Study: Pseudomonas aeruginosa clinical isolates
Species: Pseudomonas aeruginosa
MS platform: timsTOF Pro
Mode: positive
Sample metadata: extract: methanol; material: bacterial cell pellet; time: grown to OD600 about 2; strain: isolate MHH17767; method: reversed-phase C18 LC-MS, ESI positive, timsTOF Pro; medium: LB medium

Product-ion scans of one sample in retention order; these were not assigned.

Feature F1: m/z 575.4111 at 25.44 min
* 116.993 = 4
* 134.088 = 4
* 158.096 = 5
* 174.127 = 7
* 200.153 = 4
* 222.125 = 5
* 233.216 = 4
* 236.047 = 5
* 236.143 = 5
* 252.177 = 5
* 255.199 = 4
* 264.177 = 4
* 308.235 = 5
* 438.079 = 5
* 448.386 = 4
* 507.259 = 5
* 573.521 = 4
* 575.411 = 100

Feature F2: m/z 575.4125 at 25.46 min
* 69.068 = 5
* 101.068 = 9
* 131.123 = 6
* 175.132 = 6
* 187.085 = 4
* 190.067 = 5
* 196.133 = 5
* 199.132 = 4
* 224.145 = 4
* 227.133 = 5
* 246.126 = 4
* 251.165 = 4
* 296.234 = 4
* 307.218 = 5
* 368.248 = 4
* 547.508 = 4
* 573.525 = 12
* 575.410 = 100

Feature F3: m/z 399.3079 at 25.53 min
* 60.045 = 8
* 62.982 = 5
* 62.992 = 2
* 81.018 = 15
* 129.991 = 6
* 134.099 = 4
* 158.098 = 6
* 162.050 = 4
* 165.112 = 3
* 198.123 = 3
* 199.134 = 5
* 265.143 = 4
* 282.133 = 3
* 287.149 = 6
* 288.160 = 3
* 399.308 = 100

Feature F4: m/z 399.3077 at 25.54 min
* 81.019 = 11
* 86.095 = 5
* 94.025 = 15
* 123.083 = 7
* 129.988 = 6
* 134.992 = 3
* 150.090 = 5
* 158.962 = 4
* 171.123 = 3
* 173.107 = 5
* 198.129 = 6
* 217.088 = 5
* 230.157 = 6
* 257.120 = 4
* 259.132 = 5
* 272.143 = 4
* 399.308 = 100

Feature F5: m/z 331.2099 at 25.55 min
* 98.984 = 12
* 102.126 = 6
* 123.118 = 9
* 135.100 = 5
* 157.084 = 5
* 158.098 = 10
* 171.107 = 5
* 189.133 = 5
* 194.116 = 9
* 256.157 = 5
* 285.137 = 6
* 299.149 = 6
* 300.164 = 5
* 301.169 = 6
* 315.185 = 13
* 316.202 = 8
* 318.106 = 7
* 331.210 = 100

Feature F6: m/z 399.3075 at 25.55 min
* 59.060 = 10
* 62.992 = 8
* 81.019 = 7
* 95.010 = 6
* 101.070 = 13
* 136.077 = 6
* 158.099 = 4
* 176.067 = 6
* 197.972 = 3
* 205.042 = 5
* 209.165 = 4
* 236.122 = 5
* 266.196 = 4
* 355.215 = 6
* 370.347 = 6
* 380.267 = 3
* 399.308 = 100

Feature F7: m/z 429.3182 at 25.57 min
* 59.059 = 15
* 83.085 = 4
* 90.977 = 100
* 101.073 = 9
* 103.012 = 7
* 118.065 = 5
* 123.041 = 5
* 156.961 = 4
* 158.964 = 94
* 172.112 = 5
* 173.121 = 5
* 198.083 = 4
* 222.129 = 6
* 224.945 = 9
* 226.950 = 72
* 294.945 = 4
* 345.062 = 4
* 429.319 = 55

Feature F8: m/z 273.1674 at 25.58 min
* 45.031 = 8
* 62.928 = 8
* 91.052 = 5
* 103.956 = 9
* 109.066 = 5
* 131.960 = 5
* 135.117 = 7
* 145.075 = 6
* 172.987 = 13
* 185.115 = 9
* 187.033 = 10
* 239.202 = 5
* 273.167 = 100

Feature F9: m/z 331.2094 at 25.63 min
* 79.053 = 6
* 80.061 = 9
* 109.101 = 7
* 115.054 = 7
* 132.988 = 7
* 155.084 = 11
* 171.102 = 6
* 194.023 = 11
* 194.114 = 12
* 203.091 = 5
* 236.143 = 5
* 242.095 = 7
* 245.084 = 7
* 275.155 = 6
* 291.123 = 5
* 300.171 = 7
* 315.191 = 5
* 331.211 = 100

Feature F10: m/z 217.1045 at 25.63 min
* 80.946 = 33
* 90.976 = 35
* 147.996 = 13
* 158.096 = 8
* 159.119 = 10
* 200.106 = 18
* 217.105 = 100

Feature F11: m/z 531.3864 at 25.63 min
* 81.019 = 4
* 81.072 = 6
* 90.977 = 13
* 118.064 = 4
* 134.097 = 5
* 201.101 = 4
* 210.130 = 5
* 226.947 = 6
* 261.111 = 4
* 264.174 = 4
* 282.129 = 4
* 295.135 = 5
* 329.163 = 4
* 389.304 = 4
* 418.346 = 4
* 449.406 = 4
* 529.458 = 4
* 531.389 = 100

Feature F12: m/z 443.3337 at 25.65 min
* 101.096 = 7
* 102.134 = 10
* 114.094 = 4
* 132.990 = 5
* 158.966 = 7
* 179.106 = 4
* 191.129 = 9
* 216.086 = 8
* 250.113 = 3
* 260.140 = 6
* 285.194 = 7
* 290.191 = 3
* 309.204 = 7
* 332.186 = 5
* 353.203 = 7
* 355.103 = 4
* 387.732 = 8
* 443.335 = 100

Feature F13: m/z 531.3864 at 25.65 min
* 90.977 = 4
* 130.159 = 4
* 151.097 = 7
* 161.137 = 7
* 164.921 = 4
* 197.116 = 4
* 210.107 = 3
* 226.158 = 4
* 226.952 = 5
* 228.132 = 3
* 236.141 = 5
* 257.927 = 3
* 290.157 = 4
* 326.283 = 4
* 393.198 = 4
* 527.316 = 5
* 529.460 = 4
* 531.387 = 100

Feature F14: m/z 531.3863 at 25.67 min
* 90.977 = 10
* 158.963 = 6
* 198.131 = 5
* 228.112 = 4
* 248.143 = 4
* 257.970 = 4
* 264.179 = 7
* 277.160 = 6
* 308.200 = 5
* 308.235 = 4
* 332.234 = 4
* 337.282 = 4
* 346.255 = 4
* 379.185 = 4
* 417.329 = 4
* 473.393 = 6
* 489.418 = 4
* 531.386 = 100

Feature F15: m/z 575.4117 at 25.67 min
* 97.103 = 7
* 109.102 = 6
* 173.132 = 7
* 174.127 = 8
* 182.097 = 7
* 187.083 = 8
* 197.978 = 8
* 208.108 = 8
* 214.156 = 9
* 239.161 = 8
* 277.170 = 9
* 307.221 = 7
* 333.245 = 7
* 378.224 = 7
* 432.362 = 7
* 573.525 = 7
* 573.751 = 7
* 575.411 = 100

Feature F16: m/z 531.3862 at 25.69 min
* 90.980 = 6
* 93.071 = 6
* 134.097 = 5
* 147.005 = 5
* 199.133 = 4
* 226.951 = 6
* 246.131 = 6
* 258.957 = 6
* 276.178 = 4
* 287.163 = 5
* 327.042 = 5
* 349.185 = 6
* 363.294 = 4
* 396.171 = 4
* 488.418 = 4
* 529.369 = 4
* 529.465 = 6
* 531.386 = 100

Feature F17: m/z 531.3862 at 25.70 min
* 90.976 = 9
* 126.975 = 6
* 151.097 = 6
* 158.963 = 10
* 182.096 = 3
* 188.054 = 7
* 203.028 = 5
* 260.135 = 5
* 286.097 = 4
* 290.188 = 5
* 320.231 = 5
* 346.260 = 4
* 350.281 = 7
* 374.281 = 5
* 472.302 = 4
* 487.414 = 3
* 529.458 = 8
* 531.385 = 100

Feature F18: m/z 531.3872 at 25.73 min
* 81.070 = 3
* 90.977 = 4
* 122.096 = 5
* 147.116 = 4
* 148.035 = 4
* 168.078 = 4
* 216.089 = 4
* 256.216 = 3
* 261.068 = 5
* 298.250 = 7
* 304.201 = 3
* 306.224 = 3
* 318.218 = 4
* 334.254 = 4
* 371.148 = 4
* 374.284 = 4
* 391.317 = 4
* 531.386 = 100

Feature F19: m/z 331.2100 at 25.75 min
* 85.064 = 5
* 99.998 = 4
* 119.005 = 4
* 128.953 = 4
* 134.098 = 7
* 158.096 = 7
* 159.103 = 5
* 160.037 = 7
* 174.130 = 5
* 177.047 = 4
* 193.083 = 6
* 194.115 = 3
* 212.232 = 4
* 224.143 = 4
* 265.102 = 6
* 272.163 = 4
* 302.171 = 4
* 331.210 = 100

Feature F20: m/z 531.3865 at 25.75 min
* 90.976 = 6
* 97.099 = 4
* 158.097 = 4
* 158.962 = 5
* 158.973 = 5
* 178.968 = 5
* 184.110 = 4
* 198.133 = 3
* 211.134 = 3
* 282.102 = 4
* 350.191 = 4
* 390.312 = 5
* 413.119 = 5
* 418.337 = 3
* 490.320 = 4
* 529.401 = 4
* 529.455 = 4
* 531.386 = 100

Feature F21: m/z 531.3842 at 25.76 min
* 87.045 = 8
* 90.977 = 5
* 91.055 = 6
* 109.101 = 7
* 138.130 = 7
* 158.964 = 6
* 184.113 = 6
* 193.088 = 6
* 196.109 = 5
* 203.083 = 5
* 254.196 = 7
* 265.186 = 7
* 292.202 = 6
* 296.197 = 5
* 336.269 = 6
* 420.358 = 5
* 472.386 = 5
* 531.387 = 100

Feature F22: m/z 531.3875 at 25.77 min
* 55.054 = 5
* 90.975 = 6
* 181.088 = 4
* 187.085 = 3
* 203.081 = 3
* 212.145 = 4
* 214.159 = 5
* 220.112 = 3
* 226.958 = 5
* 227.019 = 3
* 251.167 = 3
* 278.190 = 9
* 283.225 = 3
* 292.199 = 3
* 307.224 = 5
* 312.271 = 4
* 513.278 = 4
* 531.387 = 100

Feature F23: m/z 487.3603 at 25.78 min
* 81.018 = 5
* 119.087 = 3
* 156.955 = 4
* 158.967 = 5
* 165.111 = 17
* 166.118 = 3
* 194.117 = 4
* 195.118 = 3
* 209.112 = 4
* 228.086 = 4
* 237.147 = 3
* 250.156 = 4
* 275.253 = 4
* 290.186 = 4
* 328.287 = 7
* 350.991 = 3
* 485.487 = 4
* 487.361 = 100

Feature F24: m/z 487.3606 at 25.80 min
* 69.069 = 5
* 90.977 = 6
* 102.080 = 3
* 132.009 = 3
* 148.025 = 4
* 151.045 = 5
* 151.097 = 3
* 155.050 = 4
* 165.113 = 18
* 167.008 = 6
* 191.077 = 4
* 193.108 = 3
* 194.117 = 6
* 210.114 = 3
* 219.192 = 4
* 311.292 = 3
* 352.250 = 5
* 487.361 = 100

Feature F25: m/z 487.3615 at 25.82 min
* 81.019 = 7
* 90.976 = 6
* 102.076 = 5
* 106.066 = 5
* 158.966 = 9
* 159.105 = 5
* 161.093 = 6
* 187.084 = 6
* 194.117 = 11
* 199.130 = 4
* 215.070 = 6
* 217.041 = 6
* 218.133 = 6
* 226.953 = 7
* 269.106 = 4
* 350.989 = 8
* 445.365 = 5
* 487.359 = 100

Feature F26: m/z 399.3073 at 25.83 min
* 69.044 = 9
* 81.018 = 28
* 98.985 = 11
* 108.043 = 11
* 118.066 = 7
* 123.066 = 15
* 129.987 = 12
* 137.078 = 18
* 145.090 = 8
* 172.114 = 8
* 189.056 = 9
* 210.111 = 12
* 225.157 = 10
* 311.184 = 7
* 313.125 = 7
* 355.211 = 7
* 364.197 = 10
* 399.309 = 100

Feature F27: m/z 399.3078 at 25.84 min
* 79.053 = 12
* 81.017 = 17
* 83.061 = 11
* 94.026 = 27
* 107.085 = 13
* 123.069 = 13
* 150.089 = 9
* 154.080 = 14
* 158.096 = 12
* 163.073 = 11
* 170.097 = 9
* 181.090 = 12
* 182.101 = 10
* 183.114 = 12
* 202.156 = 9
* 233.043 = 10
* 262.150 = 9
* 399.309 = 100

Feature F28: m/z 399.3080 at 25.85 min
* 81.017 = 14
* 89.059 = 7
* 101.073 = 6
* 148.110 = 5
* 150.089 = 5
* 158.964 = 5
* 171.104 = 7
* 219.962 = 4
* 225.073 = 4
* 234.125 = 4
* 246.170 = 4
* 263.084 = 4
* 324.177 = 4
* 339.186 = 4
* 349.173 = 4
* 369.839 = 8
* 399.308 = 100

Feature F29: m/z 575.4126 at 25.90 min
* 95.085 = 6
* 159.104 = 6
* 160.113 = 13
* 190.127 = 7
* 198.127 = 9
* 208.113 = 8
* 209.122 = 6
* 280.205 = 10
* 295.224 = 7
* 348.266 = 6
* 350.281 = 7
* 379.316 = 6
* 404.320 = 8
* 418.244 = 7
* 441.303 = 9
* 446.376 = 10
* 573.521 = 14
* 575.411 = 100

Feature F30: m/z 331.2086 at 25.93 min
* 93.068 = 7
* 98.986 = 5
* 117.059 = 7
* 155.105 = 10
* 156.085 = 5
* 171.055 = 6
* 171.102 = 5
* 194.117 = 15
* 198.129 = 8
* 231.028 = 6
* 232.108 = 6
* 258.127 = 9
* 258.142 = 10
* 259.124 = 8
* 263.136 = 6
* 301.167 = 9
* 302.179 = 10
* 331.209 = 100
